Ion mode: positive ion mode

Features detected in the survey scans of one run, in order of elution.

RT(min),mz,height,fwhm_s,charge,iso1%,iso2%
16.50,686.657,1.7e1,8,-,-,-
16.50,682.604,7.1e0,4,-,-,-
16.51,636.648,2.6e1,2,-,-,-
16.51,621.601,2.2e1,7,-,-,-
16.51,170.101,1.6e1,9,-,-,-
16.51,597.618,1.4e1,12,-,-,-
16.51,112.516,1.1e1,4,-,-,-
16.51,715.213,7.1e0,3,-,-,-
16.52,690.670,2.2e1,5,-,-,-
16.52,560.522,2.1e1,13,-,-,-
16.52,112.089,1.8e1,4,-,-,-
16.52,705.486,9.1e0,7,-,-,-
16.52,590.558,2.9e1,5,-,-,-
16.52,587.535,1.6e1,7,-,-,-
16.53,592.584,3.6e1,4,-,-,-
16.53,550.545,2.6e1,8,-,-,-
16.53,595.601,2.5e1,3,-,-,-
16.53,143.960,2.5e1,5,-,-,-
16.53,703.705,1.0e1,5,-,-,-
16.54,141.983,2.1e1,5,-,-,-
16.54,551.540,1.8e1,4,-,-,-
16.54,684.636,1.6e1,3,-,-,-
16.54,147.942,1.1e1,3,-,-,-
16.54,468.456,9.1e0,6,-,-,-
16.55,217.109,1.8e1,4,-,-,-
16.55,559.500,1.5e1,3,-,-,-
16.56,622.631,3.7e1,5,-,-,-
16.56,679.686,1.9e1,4,-,-,-
16.56,498.518,1.3e1,5,-,-,-
16.56,102.074,1.1e1,3,-,-,-
16.56,927.263,9.1e0,8,-,-,-
16.56,519.452,8.1e0,4,-,-,-
16.57,538.534,3.3e1,5,-,-,-
16.57,610.626,2.5e1,3,-,-,-
16.57,641.554,1.1e1,3,-,-,-
16.57,157.088,1.0e1,4,-,-,-
16.57,384.357,8.0e0,5,-,-,-
16.57,700.555,7.1e0,5,-,-,-
16.57,103.960,3.4e1,23,-,-,-
16.57,620.615,3.3e1,3,-,-,-
16.57,534.506,1.9e1,6,-,-,-
16.57,558.526,9.1e0,4,-,-,-
16.58,650.659,2.9e1,4,-,-,-
16.58,596.607,2.7e1,6,-,-,-
16.58,518.503,7.1e0,4,-,-,-
16.58,185.118,6.1e0,6,-,-,-
16.59,662.645,2.9e1,7,-,-,-
16.59,591.556,2.7e1,4,-,-,-
16.59,644.611,2.0e1,8,-,-,-
16.59,675.641,1.3e1,4,-,-,-
16.60,605.570,2.7e1,8,-,-,-
16.60,561.515,1.7e1,2,-,-,-
16.60,510.505,1.6e1,3,-,-,-
16.60,570.594,1.3e1,5,-,-,-
16.60,526.439,1.2e1,3,-,-,-
16.60,141.004,1.2e1,6,-,-,-
16.60,171.153,1.2e1,5,-,-,-
16.60,111.517,8.8e0,4,-,-,-
16.60,717.631,8.1e0,3,-,-,-
16.61,590.559,3.2e1,4,-,-,-
16.61,606.608,3.2e1,5,-,-,-
16.61,615.565,1.9e1,3,-,-,-
16.61,656.613,1.5e1,5,-,-,-
16.61,661.645,1.2e1,4,-,-,-
16.61,612.639,1.2e1,6,-,-,-
16.62,273.172,3.6e1,6,-,-,-
16.62,578.559,3.0e1,4,-,-,-
16.62,567.576,2.0e1,3,-,-,-
16.62,736.716,1.2e1,4,-,-,-
16.63,182.197,2.8e1,6,-,-,-
16.63,674.659,2.1e1,8,-,-,-
16.63,184.990,1.8e1,10,-,-,-
16.63,685.622,1.1e1,3,-,-,-
16.63,592.582,3.1e1,7,-,-,-
16.63,704.721,1.2e1,4,-,-,-
16.64,603.566,2.1e1,7,-,-,-
16.64,332.130,6.1e0,4,-,-,-
16.65,604.573,2.8e1,7,-,-,-
16.65,170.106,1.6e1,3,-,-,-
16.65,647.623,1.4e1,3,-,-,-
16.66,622.621,2.9e1,5,-,-,-
16.66,550.542,2.3e1,5,-,-,-
16.67,638.645,2.6e1,9,-,-,-
16.67,682.661,1.3e1,5,-,-,-
16.67,597.626,1.3e1,6,-,-,-
16.67,555.589,1.1e1,3,-,-,-
16.68,783.583,3.8e1,4,-,-,-
16.68,568.569,2.5e1,5,-,-,-
16.68,562.535,2.4e1,13,-,-,-
16.68,100.514,1.2e1,6,-,-,-
16.68,147.937,1.1e1,9,-,-,-
16.68,659.602,1.0e1,4,-,-,-
16.68,471.340,4.1e0,3,-,-,-
16.68,650.651,2.7e1,4,-,-,-
16.68,582.606,2.2e1,5,-,-,-
16.68,560.517,2.1e1,6,-,-,-
16.69,618.596,3.2e1,5,-,-,-
16.69,577.538,2.0e1,9,-,-,-
16.69,605.586,1.8e1,4,-,-,-
16.69,520.491,1.2e1,4,-,-,-
16.70,182.197,2.8e1,4,-,-,-
16.70,534.498,2.0e1,4,-,-,-
16.70,642.592,1.9e1,6,-,-,-
16.70,525.518,1.4e1,8,-,-,-
16.70,668.652,1.2e1,4,-,-,-
16.70,186.992,7.1e0,4,-,-,-
16.71,215.125,1.8e1,9,-,-,-
16.71,693.646,1.1e1,4,-,-,-
16.71,499.487,5.1e0,4,-,-,-
16.72,590.558,2.6e1,3,-,-,-
16.72,661.622,1.4e1,4,-,-,-
16.72,535.496,1.4e1,6,-,-,-
16.72,145.955,5.1e0,5,-,-,-
16.73,550.531,2.9e1,5,-,-,-
16.73,647.612,2.2e1,5,-,-,-
16.73,524.507,2.2e1,4,-,-,-
16.73,612.544,1.5e1,5,-,-,-
16.73,643.573,1.4e1,4,-,-,-
16.73,518.469,1.2e1,4,-,-,-
16.73,173.079,6.5e0,6,-,-,-
16.74,663.473,1.8e1,4,-,-,-
16.74,508.486,1.2e1,4,-,-,-
16.74,541.446,6.0e0,7,-,-,-
16.74,642.611,1.9e1,5,-,-,-
16.74,498.514,1.2e1,9,-,-,-
16.75,594.592,3.6e1,7,-,-,-
16.75,596.609,2.6e1,4,-,-,-
16.75,678.694,2.1e1,5,-,-,-
16.75,184.982,9.3e0,6,-,-,-
16.76,634.626,2.9e1,7,-,-,-
16.76,650.659,2.9e1,3,-,-,-
16.76,618.603,2.7e1,4,-,-,-
16.76,589.537,2.3e1,5,-,-,-
16.76,600.546,1.5e1,5,-,-,-
16.76,619.431,9.6e0,6,-,-,-
16.77,576.554,3.2e1,12,-,-,-
16.77,215.133,2.0e1,6,-,-,-
16.77,678.680,1.7e1,4,-,-,-
16.77,124.085,1.0e1,5,-,-,-
16.77,226.957,9.2e0,7,-,-,-
16.78,554.571,2.9e1,4,-,-,-
16.78,550.540,2.4e1,8,-,-,-
16.78,526.548,2.3e1,3,-,-,-
16.79,604.580,3.3e1,6,-,-,-
16.79,550.187,3.2e1,4,-,-,-
16.79,552.546,2.9e1,6,-,-,-
16.79,273.175,2.8e1,4,-,-,-
16.79,543.120,2.3e1,3,-,-,-
16.79,619.596,2.3e1,5,-,-,-
16.79,674.656,2.2e1,4,-,-,-
16.79,589.549,1.9e1,10,-,-,-
16.79,522.498,1.7e1,4,-,-,-
16.79,229.143,1.4e1,10,-,-,-
16.79,100.510,5.1e0,3,-,-,-
16.79,414.270,3.6e1,5,-,-,-
16.79,688.664,2.0e1,4,-,-,-
16.79,399.315,2.0e1,11,-,-,-
16.79,643.591,1.5e1,3,-,-,-
16.79,534.507,1.4e1,4,-,-,-
16.79,553.185,5.3e0,3,-,-,-
16.80,548.517,2.3e1,5,-,-,-
16.80,544.507,8.1e0,6,-,-,-
16.81,567.559,1.9e1,6,-,-,-
16.81,443.332,1.8e1,15,-,-,-
16.81,657.585,1.5e1,6,-,-,-
16.81,599.526,1.3e1,3,-,-,-
16.81,506.473,1.0e1,3,-,-,-
16.81,521.462,8.9e0,4,-,-,-
16.81,509.486,8.1e0,7,-,-,-
16.82,632.604,2.4e1,6,-,-,-
16.82,631.600,1.9e1,6,-,-,-
16.82,570.611,1.4e1,3,-,-,-
16.83,622.620,3.5e1,6,-,-,-
16.83,592.580,3.5e1,5,-,-,-
16.83,273.168,3.4e1,6,-,-,-
16.83,662.671,2.3e1,8,-,-,-
16.84,636.636,3.7e1,7,-,-,-
16.84,648.642,2.2e1,4,-,-,-
16.84,692.688,1.9e1,4,-,-,-
16.84,652.654,1.8e1,5,-,-,-
16.84,555.564,1.3e1,5,-,-,-
16.84,185.118,9.1e0,6,-,-,-
16.85,603.567,2.7e1,8,-,-,-
16.85,487.380,1.8e1,5,-,-,-
16.85,638.656,2.8e1,3,-,-,-
16.85,579.567,2.1e1,3,-,-,-
16.85,392.293,1.9e1,8,-,-,-
16.86,606.602,3.5e1,7,-,-,-
16.86,578.563,3.4e1,12,-,-,-
16.86,690.686,2.2e1,8,-,-,-
16.86,626.668,1.0e1,5,-,-,-
16.86,740.673,7.1e0,5,-,-,-
16.87,594.588,3.6e1,3,-,-,-
16.87,650.660,3.2e1,6,-,-,-
16.87,182.197,2.8e1,3,-,-,-
16.87,536.527,2.4e1,4,-,-,-
16.87,574.529,2.3e1,7,-,-,-
16.87,102.089,1.6e1,6,-,-,-
16.87,927.267,6.1e0,7,-,-,-
16.88,658.605,2.8e1,3,-,-,-
